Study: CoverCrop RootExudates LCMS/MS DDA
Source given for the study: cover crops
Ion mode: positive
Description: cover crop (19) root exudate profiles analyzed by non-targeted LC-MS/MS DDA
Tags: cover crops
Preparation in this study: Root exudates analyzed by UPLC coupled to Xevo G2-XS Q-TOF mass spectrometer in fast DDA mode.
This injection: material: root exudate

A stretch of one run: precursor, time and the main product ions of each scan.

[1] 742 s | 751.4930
147.106;3
247.216;4
259.924;3
390.077;2
413.924;2
433.828;2
477.400;2
506.050;2
514.891;3
549.355;2
562.821;3
565.242;3
573.877;6
612.516;2
664.421;4
665.450;9
714.328;3
751.497;100

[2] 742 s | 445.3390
73.050;47
96.095;96
120.095;42
124.974;58
207.027;56
207.036;58
211.142;100
217.111;44
223.074;62
276.104;58
317.203;56
343.159;64
344.196;49
354.215;53
399.251;53
405.353;44
409.310;51
411.256;93

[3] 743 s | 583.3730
91.059;12
177.118;12
193.016;12
194.857;13
303.185;14
309.146;18
340.257;11
341.019;11
357.148;11
363.227;14
429.292;11
439.314;12
468.439;14
505.252;12
521.285;21
526.105;11
554.317;12
583.366;100

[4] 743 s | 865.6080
89.064;43
217.183;100
253.147;57
421.035;72
572.132;43
602.153;52
605.148;39
636.457;39
649.093;39
722.115;85
722.197;41
737.465;39
791.482;52
803.113;39
828.557;48
835.882;70
837.488;91
855.883;41

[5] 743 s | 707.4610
100.113;2
117.089;2
180.102;2
220.104;3
263.170;2
338.114;2
409.249;2
525.230;4
542.364;2
547.416;3
585.848;4
633.928;2
645.554;2
656.841;3
663.468;2
666.459;2
671.407;2
707.468;100

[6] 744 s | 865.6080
186.134;3
237.157;3
393.303;2
512.924;3
551.428;2
689.851;2
699.463;3
712.400;4
737.482;3
742.320;3
773.477;3
789.003;2
802.457;2
845.983;3
853.725;3
857.003;6
863.936;2
865.617;100

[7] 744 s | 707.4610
96.924;6
130.965;4
165.128;4
170.123;5
176.134;6
267.028;4
326.307;4
387.261;10
503.432;4
526.353;4
593.012;5
635.043;7
666.394;5
668.370;4
679.766;5
689.433;4
704.474;10
707.464;100

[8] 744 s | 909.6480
159.135;7
189.046;8
252.156;8
331.009;5
459.278;12
531.227;5
570.648;6
575.911;5
724.136;8
825.526;5
869.074;7
874.570;7
909.647;100

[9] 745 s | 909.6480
215.137;3
244.178;13
388.313;5
463.403;3
551.271;4
571.380;3
620.799;4
624.378;4
672.585;3
739.426;3
799.919;3
824.985;4
828.963;10
900.621;3
901.024;3
904.547;3
909.656;100

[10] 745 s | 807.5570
411.197;7
419.026;7
426.819;5
482.477;6
496.301;6
504.311;10
520.511;17
547.303;8
627.303;5
672.459;18
677.474;5
703.052;7
731.399;5
732.436;13
764.475;9
766.992;6
771.500;11
807.563;100

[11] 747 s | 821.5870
163.119;2
185.113;2
365.262;2
372.374;2
387.256;2
418.312;2
419.939;2
466.309;2
562.758;2
719.469;2
761.449;2
795.454;2
821.598;100

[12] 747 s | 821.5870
267.197;2
269.011;2
332.225;2
395.255;3
433.916;4
455.233;2
545.107;2
582.250;4
604.350;3
607.703;3
619.314;3
653.382;3
736.511;3
755.470;2
776.933;2
793.601;2
803.626;3
821.599;100

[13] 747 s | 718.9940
134.070;37
245.179;35
281.075;39
433.320;43
459.886;44
464.285;61
495.109;39
530.313;39
545.354;46
577.501;100
578.529;46
634.162;37
639.318;52
643.433;37
656.403;46
679.500;46
694.082;61
701.494;52

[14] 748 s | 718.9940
59.052;37
117.056;29
173.101;47
175.135;27
219.137;33
244.134;29
248.142;32
274.950;43
326.928;44
389.257;40
398.124;100
612.434;37
642.949;40
651.143;36
664.379;28
673.328;32
700.623;61
704.986;33

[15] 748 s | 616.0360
133.092;41
149.955;59
175.152;63
262.190;56
275.898;48
276.964;48
333.152;48
334.231;41
353.277;43
503.370;52
534.960;76
564.244;63
569.287;50
575.376;50
580.426;50
584.512;100
588.357;56
604.447;43

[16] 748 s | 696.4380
103.075;14
143.113;15
170.170;18
189.161;26
199.101;17
210.236;21
275.094;17
311.283;33
311.292;100
311.306;79
396.266;20
423.321;20
440.248;15
440.263;19
584.366;18
607.344;15
633.398;16
696.442;37

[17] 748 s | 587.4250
201.186;48
203.145;52
227.136;50
233.908;55
269.213;48
292.227;50
297.225;75
305.116;50
317.041;89
319.186;100
324.194;61
340.305;55
359.945;68
379.201;59
527.392;50
531.268;73
539.339;55
571.708;57

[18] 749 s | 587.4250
87.048;58
107.968;78
112.899;58
163.113;100
212.029;81
269.186;56
299.244;53
305.189;56
475.330;56
485.971;58
502.963;72
511.478;64
527.781;64
529.393;72
543.122;56
543.277;61
554.850;78
569.065;56

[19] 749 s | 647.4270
117.093;16
233.111;14
234.120;13
292.989;12
339.242;16
386.251;20
401.305;13
402.388;15
404.254;16
550.347;15
559.342;32
563.401;17
587.483;13
597.114;20
609.375;17
611.516;15
612.406;15
647.426;100

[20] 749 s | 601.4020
67.054;10
226.959;7
233.182;22
277.209;9
329.196;12
337.254;21
399.206;7
415.248;16
418.349;7
447.309;10
448.289;17
473.352;7
505.336;13
525.701;7
549.838;9
559.402;7
588.378;15
601.400;100

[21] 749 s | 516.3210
60.053;91
191.115;43
203.186;57
207.096;43
265.183;46
293.129;100
301.146;54
313.207;46
348.071;50
356.091;57
366.326;43
383.164;70
389.086;52
454.138;52
461.228;96
475.329;52
495.827;67
499.452;61

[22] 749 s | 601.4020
115.077;100
176.133;35
186.116;51
225.983;28
254.830;29
273.150;31
299.232;33
322.722;29
329.243;39
372.987;29
448.300;33
541.422;36
542.960;32
547.682;29
560.299;29
570.371;29
583.496;42
584.446;49

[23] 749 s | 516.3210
129.067;50
165.095;81
188.971;60
231.138;60
247.139;69
317.202;45
327.789;60
340.897;100
422.057;64
430.387;48
431.853;60
441.342;45
456.175;50
471.382;64
475.200;48
478.424;48
483.305;48
499.328;50

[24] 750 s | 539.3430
133.086;67
148.977;30
177.113;100
177.120;42
179.147;64
206.982;64
207.067;42
221.150;64
221.191;34
247.041;55
309.179;37
309.282;100
331.222;48
371.307;48
379.224;31
386.869;30
428.228;33
499.391;33

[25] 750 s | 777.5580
325.198;14
355.074;8
385.183;10
419.113;8
508.936;8
509.599;8
565.171;8
602.571;9
627.370;7
686.483;16
707.488;8
735.973;8
751.445;9
755.481;11
761.237;10
767.525;8
772.999;8
777.547;100

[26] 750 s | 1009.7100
398.471;4
533.263;3
534.324;3
557.988;3
561.734;3
671.392;3
675.631;12
721.486;5
842.022;3
859.559;3
879.100;3
990.778;3
1009.712;100

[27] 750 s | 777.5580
147.101;2
177.132;3
203.143;2
258.999;3
330.201;2
357.242;5
379.303;2
406.300;4
441.240;3
460.296;3
579.968;3
583.886;3
650.780;4
685.580;8
696.987;3
719.018;3
734.940;3
777.568;100

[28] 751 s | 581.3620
101.057;10
103.073;11
129.080;10
252.139;11
257.246;11
271.265;22
302.947;12
311.294;12
327.188;8
329.315;12
405.254;18
476.985;10
487.969;11
513.401;10
522.111;9
545.397;8
545.463;9
581.359;100

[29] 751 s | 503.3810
137.138;36
157.125;18
169.113;22
242.080;18
274.017;19
278.229;32
288.073;24
291.248;27
295.167;42
334.273;19
385.338;41
399.000;21
415.397;96
416.387;44
416.403;23
485.391;44
485.408;19
503.385;100

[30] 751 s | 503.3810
149.064;44
190.099;46
261.111;52
291.175;90
295.176;44
296.163;42
297.165;48
352.302;58
379.791;92
388.339;58
399.231;65
415.377;42
415.397;100
416.390;42
441.429;52
463.191;44
485.392;52
486.411;96

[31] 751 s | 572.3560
101.060;4
103.036;4
142.076;8
235.097;7
251.174;4
260.147;19
263.975;5
296.822;4
310.864;5
489.276;4
491.669;11
505.336;4
509.494;5
514.447;6
537.406;4
554.478;4
555.236;5
572.364;100

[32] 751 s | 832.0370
221.082;6
291.208;5
355.071;100
356.076;5
418.245;6
429.087;14
434.208;7
503.099;6
513.928;7
527.345;5
532.388;8
577.124;5
641.135;5
653.354;5
689.388;5
699.336;5
702.927;5
832.028;12

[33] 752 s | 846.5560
121.087;6
142.939;7
283.839;6
385.056;10
401.014;6
508.362;7
547.180;7
604.548;11
610.580;9
615.872;8
630.856;7
699.332;6
749.900;8
819.082;8
829.607;7
830.473;11
846.545;100

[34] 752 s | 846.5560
207.061;6
245.080;7
448.489;6
459.303;6
471.270;6
560.623;6
590.603;6
592.363;6
670.996;8
728.826;6
763.543;7
765.797;6
766.397;6
774.974;6
779.575;6
826.182;6
846.567;100

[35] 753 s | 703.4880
295.103;24
315.189;19
319.122;22
416.212;15
429.247;16
478.903;20
483.340;16
504.308;19
510.482;28
533.166;20
542.071;17
563.507;100
563.526;51
641.517;16
661.049;24
680.402;16
683.771;28
686.146;16

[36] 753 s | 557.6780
107.970;45
173.114;53
188.044;43
217.086;40
218.915;51
221.139;60
232.140;70
256.152;51
281.178;40
297.089;40
301.073;43
370.245;74
374.221;47
377.193;45
466.422;62
471.173;100
473.403;53
476.921;40

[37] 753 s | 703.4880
157.104;4
228.823;6
247.166;4
319.178;4
437.177;4
469.257;3
511.326;5
550.993;4
563.490;16
563.513;16
567.960;4
608.620;5
619.133;5
623.500;5
685.521;5
687.166;3
687.470;4
703.498;100

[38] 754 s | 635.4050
115.074;9
117.084;6
233.187;6
258.138;8
277.205;6
307.214;11
351.727;5
364.148;5
389.188;5
436.267;5
477.400;6
485.434;6
552.156;5
590.379;7
608.351;5
608.382;15
618.601;5
635.409;100

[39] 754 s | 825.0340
96.923;5
427.141;3
444.860;3
482.128;6
600.705;4
612.360;4
657.313;3
664.329;3
745.046;4
749.459;4
782.520;5
782.970;3
784.470;3
790.272;3
825.046;100

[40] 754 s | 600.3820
69.075;56
89.062;54
133.088;63
140.069;52
167.077;100
177.115;50
223.135;48
291.201;79
392.270;67
398.242;56
415.244;54
434.188;63
484.300;79
485.192;63
540.413;54
550.383;63
565.355;50
600.380;90

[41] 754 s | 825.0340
99.087;41
305.121;37
310.254;53
327.162;100
424.989;37
546.159;61
560.814;41
625.132;43
643.045;37
654.809;45
691.932;59
706.941;92
780.924;37
807.444;41

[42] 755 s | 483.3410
85.102;26
89.062;25
125.093;24
171.011;34
212.089;30
231.057;26
247.246;41
275.135;25
279.070;78
283.172;24
283.250;25
328.126;32
329.162;26
329.180;99
329.248;34
425.287;41
442.302;100
443.203;54

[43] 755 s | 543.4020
89.061;6
197.021;5
279.101;4
291.245;5
301.162;6
329.099;5
354.103;4
359.231;5
401.256;5
406.211;9
418.250;5
482.364;7
486.688;5
487.187;12
503.393;5
525.411;6
529.324;5
543.409;100

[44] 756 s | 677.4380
154.055;5
155.176;6
265.145;5
283.175;9
311.156;6
334.891;6
343.019;8
357.034;4
476.947;4
497.412;4
505.353;7
537.478;4
555.284;7
614.159;8
617.414;5
641.430;5
659.764;5
677.443;100

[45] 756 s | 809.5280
147.102;24
174.024;18
279.177;16
317.717;20
353.272;33
430.769;19
567.215;19
585.460;21
620.732;21
654.056;18
695.390;32
695.985;26
727.978;18
731.406;19
735.168;21
769.440;29
781.548;28
809.523;100

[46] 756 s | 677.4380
143.122;6
279.873;6
381.248;8
416.259;6
452.314;7
477.756;11
479.332;6
491.396;6
537.502;6
541.175;22
543.155;6
551.188;6
596.967;7
625.401;6
637.321;10
641.428;9
642.400;6
677.444;100

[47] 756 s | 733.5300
115.074;56
233.170;100
233.178;51
303.191;43
365.270;85
384.941;56
387.139;78
388.239;48
406.017;43
459.290;56
523.313;41
535.177;43
589.847;43
593.508;61
636.652;46
643.430;65
652.413;46
666.158;91

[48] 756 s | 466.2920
95.084;52
132.986;43
133.086;100
171.051;70
176.045;55
210.072;50
263.009;45
268.181;45
274.122;61
349.198;41
351.189;64
381.700;100
385.165;45
425.224;45
425.281;41
438.223;43
446.839;48

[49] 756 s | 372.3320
73.048;31
73.054;13
81.071;7
177.131;6
189.166;9
239.109;5
244.213;5
250.972;17
266.998;100
267.998;37
268.985;8
268.998;25
269.168;15
285.159;6
315.931;6
355.076;29
355.094;38
372.327;10

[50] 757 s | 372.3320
73.046;6
204.106;7
250.001;3
250.962;5
250.975;3
266.976;4
267.001;100
267.998;41
269.006;23
281.043;8
282.055;7
284.106;4
311.184;3
315.153;3
326.006;3
355.067;19
355.080;21
356.077;5

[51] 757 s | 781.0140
107.962;3
207.152;4
281.186;3
293.911;7
385.183;5
414.142;2
419.252;3
428.825;3
442.343;3
544.219;4
620.040;3
620.423;3
665.106;4
766.894;4
781.018;100

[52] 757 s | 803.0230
59.053;5
215.164;4
308.760;2
360.186;3
387.323;3
420.068;3
531.088;3
547.338;3
604.241;3
622.155;3
644.368;3
688.339;5
702.990;3
735.541;6
756.942;5
785.661;3
786.620;4
803.032;100

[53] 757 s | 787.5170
212.836;28
260.821;29
386.933;100
409.232;27
432.222;24
541.972;23
571.915;32
659.191;23
683.554;31
702.475;51
768.462;24

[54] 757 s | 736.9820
223.152;47
226.953;39
237.146;35
277.143;100
338.869;35
341.190;45
504.761;47
565.467;51
621.490;57
633.375;39
640.522;39
657.514;35
691.945;41
692.073;76
696.993;57
710.425;63
719.417;98

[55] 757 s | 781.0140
251.182;3
364.190;3
427.200;3
486.102;3
504.259;5
529.920;3
542.767;3
572.298;5
620.553;3
635.173;2
693.368;3
695.896;4
700.105;3
719.423;3
723.993;3
753.464;3
765.959;3
781.017;100

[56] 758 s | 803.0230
133.087;3
475.001;3
575.934;3
600.083;4
608.932;6
649.253;4
657.249;3
667.407;11
719.482;3
726.500;3
744.572;3
762.386;4
767.444;3
789.126;3
803.031;100

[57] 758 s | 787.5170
170.117;16
191.116;16
248.174;7
361.033;13
363.144;6
382.789;8
404.317;6
454.955;7
486.390;7
511.755;9
586.282;6
641.444;7
656.424;8
687.984;9
747.025;7
758.511;14
787.525;100

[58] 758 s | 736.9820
177.116;5
178.910;5
179.163;4
189.016;4
219.178;4
242.146;6
301.155;10
377.090;5
391.802;4
432.057;5
477.277;4
503.848;4
557.629;4
675.670;5
687.424;4
698.409;7
719.522;4
736.982;100

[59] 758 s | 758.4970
159.108;4
184.091;4
229.149;4
263.202;7
356.246;3
363.085;3
373.433;2
440.080;4
456.199;5
577.041;6
577.442;3
604.683;3
631.380;3
641.150;3
676.927;3
700.423;4
756.575;3
758.506;100

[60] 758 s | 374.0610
73.046;29
83.050;10
147.069;8
171.124;7
204.957;11
213.149;20
251.983;8
266.089;7
266.992;29
267.007;26
268.000;100
268.985;11
269.000;75
270.007;16
279.749;9
356.073;30
357.075;13
357.273;8
